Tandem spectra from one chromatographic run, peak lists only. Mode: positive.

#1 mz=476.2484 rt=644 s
89.0608 [3]
91.9292 [3]
111.0455 [11]
127.0763 [3]
150.9749 [3]
155.0702 [100]
156.0746 [3]
159.9515 [3]
173.0834 [19]
173.9825 [3]
200.2371 [71]
201.2439 [18]
217.1108 [18]
284.7858 [3]
389.1869 [11]
394.4122 [3]
394.4721 [3]
433.2062 [58]
434.2190 [16]
435.2196 [5]

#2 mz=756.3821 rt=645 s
87.0453 [2]
89.0612 [9]
91.0588 [2]
95.0174 [6]
103.0757 [100]
104.0801 [7]
133.0873 [4]
147.0489 [8]
147.1018 [16]
167.0568 [2]
195.0523 [2]
225.0449 [3]
299.0676 [2]
363.2021 [3]
407.2326 [5]
447.3520 [3]
451.2574 [2]
495.2886 [5]
722.4933 [4]
722.9987 [5]

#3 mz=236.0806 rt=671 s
83.0502 [3]
83.0866 [4]
84.9611 [15]
89.0609 [3]
102.9715 [3]
111.0457 [10]
113.9654 [11]
119.0030 [8]
131.9755 [4]
155.0701 [65]
155.9769 [7]
156.0758 [10]
159.0345 [5]
159.0694 [8]
163.0300 [29]
169.9328 [16]
172.0596 [8]
172.9796 [6]
173.0833 [7]
181.0379 [12]
181.0647 [9]
183.9121 [22]
185.9299 [3]
190.9905 [3]
192.0934 [6]
193.0999 [6]
201.9258 [24]
203.9384 [19]
213.9224 [100]
214.0853 [24]
214.9258 [7]
219.9364 [10]
226.8950 [3]
229.0776 [9]
231.9327 [14]
236.0803 [89]

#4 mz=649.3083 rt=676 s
79.0373 [3]
83.0503 [5]
111.0456 [21]
129.0561 [7]
155.0702 [100]
156.0752 [6]
173.0835 [26]
212.8799 [3]
217.1071 [36]
345.1642 [3]
649.3108 [10]

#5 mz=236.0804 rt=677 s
83.0869 [2]
84.9610 [6]
111.0453 [5]
113.9647 [3]
115.9653 [2]
155.0701 [34]
156.0750 [3]
159.0684 [2]
163.0277 [14]
169.9330 [14]
172.9796 [6]
173.0831 [7]
181.0402 [3]
183.9147 [24]
185.9283 [3]
193.1003 [5]
201.9224 [27]
203.9382 [21]
213.9224 [100]
214.0686 [2]
214.0888 [9]
214.9272 [8]
219.9360 [7]
226.8966 [2]
229.0771 [4]
231.9368 [16]
236.0802 [40]

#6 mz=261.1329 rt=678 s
83.0506 [13]
84.9602 [22]
89.0608 [3]
111.0456 [17]
113.0608 [3]
113.9647 [7]
127.0764 [8]
129.0559 [5]
131.9752 [3]
149.0248 [5]
155.0701 [100]
155.9754 [3]
156.0760 [10]
173.0808 [36]
179.9052 [2]
182.8904 [3]
206.8904 [11]
208.8851 [4]
217.1094 [5]
224.8979 [19]
226.8960 [4]
228.8940 [9]
235.7411 [2]
236.8827 [2]
237.8855 [6]
237.9120 [53]
238.8792 [4]
255.8969 [3]
255.9229 [13]
256.8527 [4]
256.8895 [14]
261.1317 [51]

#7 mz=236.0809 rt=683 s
84.9607 [4]
111.0453 [4]
113.9652 [6]
115.9652 [2]
155.0723 [22]
159.0681 [2]
163.0298 [13]
169.9327 [15]
172.0582 [2]
173.0830 [5]
181.0639 [2]
183.9146 [26]
185.9303 [7]
193.0996 [5]
201.9223 [23]
203.9389 [17]
213.9224 [100]
214.0859 [8]
214.9264 [6]
219.9331 [10]
226.8978 [4]
229.0767 [2]
231.9332 [18]
236.0802 [34]

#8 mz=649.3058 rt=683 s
83.0506 [7]
91.9254 [4]
111.0456 [15]
155.0723 [100]
156.0753 [5]
173.0831 [25]
217.1103 [42]
333.8730 [4]
355.7761 [5]
419.0802 [4]
587.9712 [5]

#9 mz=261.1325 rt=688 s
83.0504 [12]
84.9602 [17]
89.0608 [3]
101.0609 [4]
111.0457 [18]
113.0604 [2]
113.9647 [5]
127.0764 [9]
129.0563 [10]
149.0248 [3]
155.0701 [100]
156.0751 [9]
167.1655 [3]
173.0832 [34]
205.1233 [2]
206.8895 [5]
217.1090 [4]
218.7863 [2]
220.9077 [3]
224.9015 [10]
226.8962 [3]
237.8873 [5]
237.9080 [30]
238.8802 [2]
255.8872 [3]
255.9209 [5]
256.8538 [8]
256.8886 [10]
261.1313 [52]

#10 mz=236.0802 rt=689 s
84.9607 [4]
111.0454 [4]
113.9649 [2]
124.0476 [2]
155.0724 [26]
159.0695 [4]
163.0276 [11]
169.9329 [16]
173.0833 [7]
181.0397 [2]
183.9149 [23]
185.9307 [7]
193.0990 [2]
201.9226 [27]
203.9385 [20]
213.9225 [100]
214.0889 [10]
214.9049 [2]
214.9267 [9]
219.9368 [11]
231.9330 [16]
236.0803 [25]

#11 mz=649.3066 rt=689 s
83.0502 [4]
93.8715 [4]
93.8839 [3]
111.0454 [14]
155.0723 [100]
156.0748 [5]
172.0101 [4]
173.0829 [20]
217.1066 [26]
312.1916 [4]
351.3282 [4]
427.0948 [4]
455.1753 [4]

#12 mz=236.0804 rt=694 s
84.9610 [5]
111.0445 [6]
155.0702 [21]
163.0300 [10]
169.9328 [16]
173.0832 [5]
181.0638 [3]
183.9122 [23]
185.9302 [5]
193.0995 [2]
195.9144 [4]
201.9256 [25]
203.9382 [21]
213.9223 [100]
214.0888 [7]
214.9227 [9]
219.9329 [8]
231.9327 [15]
236.0803 [30]

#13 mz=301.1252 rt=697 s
84.9611 [4]
91.8861 [3]
136.0635 [7]
155.0712 [4]
195.8975 [5]
201.1059 [3]
206.8900 [4]
213.9079 [5]
224.8995 [3]
236.8807 [3]
251.8894 [19]
254.8528 [4]
256.8543 [3]
256.8889 [3]
268.8977 [3]
272.8609 [3]
274.9071 [4]
277.8677 [4]
301.1255 [100]

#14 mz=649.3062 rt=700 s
79.8848 [4]
111.0454 [18]
129.0559 [4]
155.0701 [100]
156.0764 [6]
173.0823 [9]
190.1657 [5]
198.1797 [5]
217.1073 [36]
255.1535 [5]
537.2624 [6]

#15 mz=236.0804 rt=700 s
84.9608 [3]
111.0454 [5]
155.0702 [25]
163.0277 [12]
169.9329 [15]
173.0832 [6]
181.0395 [3]
183.9148 [21]
185.9305 [5]
193.0988 [2]
201.9258 [24]
203.9385 [19]
213.9224 [100]
214.0889 [12]
214.9266 [8]
219.9335 [9]
231.9329 [18]
236.0800 [26]

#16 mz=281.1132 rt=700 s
80.9839 [4]
84.9606 [5]
87.0450 [4]
89.0612 [43]
95.0867 [4]
107.0707 [33]
121.9311 [4]
133.0877 [5]
136.0631 [6]
147.0571 [19]
149.0729 [5]
175.0527 [9]
193.1000 [28]
208.8857 [9]
215.9049 [7]
219.0798 [100]
220.0831 [20]
226.8962 [8]
231.9018 [10]
236.8814 [17]
237.0876 [40]
253.8827 [12]
259.8978 [9]

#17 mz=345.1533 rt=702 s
102.8927 [4]
111.0447 [6]
155.0705 [30]
166.9379 [4]
173.0832 [26]
200.9387 [4]
217.1093 [6]
239.0089 [5]
243.2041 [4]
250.8833 [4]
268.8934 [5]
294.8724 [7]
302.3372 [4]
322.8694 [25]
345.1517 [100]

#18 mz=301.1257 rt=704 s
84.9613 [2]
102.9752 [2]
155.0717 [3]
195.8984 [3]
224.9010 [3]
236.8399 [3]
251.8887 [4]
254.8524 [5]
301.1254 [100]

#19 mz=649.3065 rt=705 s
101.0614 [4]
107.1475 [4]
111.0454 [15]
144.8883 [4]
155.0703 [100]
156.0746 [6]
173.0831 [23]
182.9834 [5]
217.1101 [24]
232.0931 [4]
233.7798 [3]
258.9941 [5]
310.7611 [4]
501.4739 [4]
527.8441 [4]

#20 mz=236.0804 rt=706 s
84.9608 [4]
111.0457 [5]
124.0478 [2]
155.0724 [28]
156.0749 [2]
159.0349 [4]
163.0301 [11]
169.9329 [16]
173.0840 [5]
181.0399 [2]
183.9121 [25]
185.9306 [6]
193.1002 [5]
201.9229 [26]
203.9384 [20]
213.9225 [100]
214.0889 [11]
214.9238 [9]
217.1098 [4]
219.9365 [12]
229.0773 [4]
231.9333 [17]
236.0842 [37]

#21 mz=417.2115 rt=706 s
101.0611 [9]
111.0457 [40]
129.0559 [14]
155.0724 [100]
156.0751 [9]
168.8820 [6]
173.0806 [73]
217.1075 [44]
218.1154 [6]
223.9210 [6]
236.1857 [7]
248.9040 [9]
266.9154 [8]
274.0446 [7]
303.2347 [8]
345.1578 [15]

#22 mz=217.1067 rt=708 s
83.0507 [15]
83.0869 [2]
87.0457 [4]
89.0248 [4]
89.0612 [6]
101.0614 [14]
111.0458 [50]
112.0492 [3]
113.0614 [3]
127.0774 [6]
129.0565 [18]
155.0726 [100]
155.9769 [4]
156.0763 [11]
173.0836 [65]
174.0871 [6]
176.9359 [4]
193.9502 [4]
194.9467 [54]
195.9465 [5]
199.0998 [9]
212.9579 [5]
217.1101 [87]

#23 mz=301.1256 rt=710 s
111.0457 [2]
114.8735 [2]
136.0634 [4]
155.0716 [3]
224.9015 [5]
251.8879 [4]
267.8998 [3]
277.8677 [3]
301.1252 [100]

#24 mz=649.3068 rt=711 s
83.0503 [5]
111.0447 [13]
137.8721 [5]
155.0723 [100]
156.0750 [9]
173.0831 [21]
217.1069 [29]
293.8241 [4]
374.0776 [4]
485.2036 [4]
649.3109 [14]

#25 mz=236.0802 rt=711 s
84.9610 [5]
111.0455 [5]
155.0701 [29]
159.0690 [2]
163.0299 [14]
169.9327 [16]
173.0833 [6]
177.0567 [4]
181.0397 [2]
181.0641 [5]
183.9120 [24]
185.9308 [6]
193.0981 [3]
201.9224 [26]
203.9385 [19]
213.9224 [100]
214.0888 [10]
214.9233 [9]
217.1091 [2]
219.9333 [11]
229.0773 [2]
231.9336 [18]
236.0842 [37]

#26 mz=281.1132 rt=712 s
84.9608 [7]
89.0611 [45]
107.0718 [38]
136.0633 [4]
147.0570 [4]
175.0532 [16]
193.1000 [22]
200.9219 [3]
201.9960 [3]
219.0764 [100]
220.0829 [15]
231.9030 [7]
236.8808 [8]
237.0878 [43]
238.0941 [4]

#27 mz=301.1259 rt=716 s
84.9610 [4]
90.9969 [2]
136.0629 [4]
176.8747 [2]
254.8516 [4]
301.1252 [100]

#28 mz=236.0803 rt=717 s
83.0502 [2]
84.9611 [6]
111.0448 [3]
155.0701 [29]
163.0277 [12]
169.9328 [17]
172.0583 [2]
173.0833 [4]
177.0561 [2]
181.0398 [2]
183.9120 [22]
185.9303 [5]
186.9382 [2]
193.1002 [5]
195.9143 [2]
201.9228 [24]
203.9382 [17]
213.9224 [100]
214.0859 [10]
214.9265 [7]
219.9366 [9]
231.9368 [17]
236.0803 [42]

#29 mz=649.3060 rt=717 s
93.9968 [4]
111.0451 [9]
128.9942 [5]
148.0725 [5]
155.0703 [100]
156.0753 [10]
173.0702 [4]
173.0836 [28]
217.1107 [23]
218.1130 [5]
373.0988 [6]
547.4093 [5]
605.2850 [6]

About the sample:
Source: Homo sapiens
Mass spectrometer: Q Exactive
Preparation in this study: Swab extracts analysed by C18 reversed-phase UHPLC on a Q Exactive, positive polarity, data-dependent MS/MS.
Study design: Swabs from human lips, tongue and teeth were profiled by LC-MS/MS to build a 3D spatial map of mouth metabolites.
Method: C18 RP-UHPLC, Q Exactive, positive mode
Material: mouth swab
Project: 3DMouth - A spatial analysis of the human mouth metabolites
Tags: Human, Swab, Mouth, Teeth
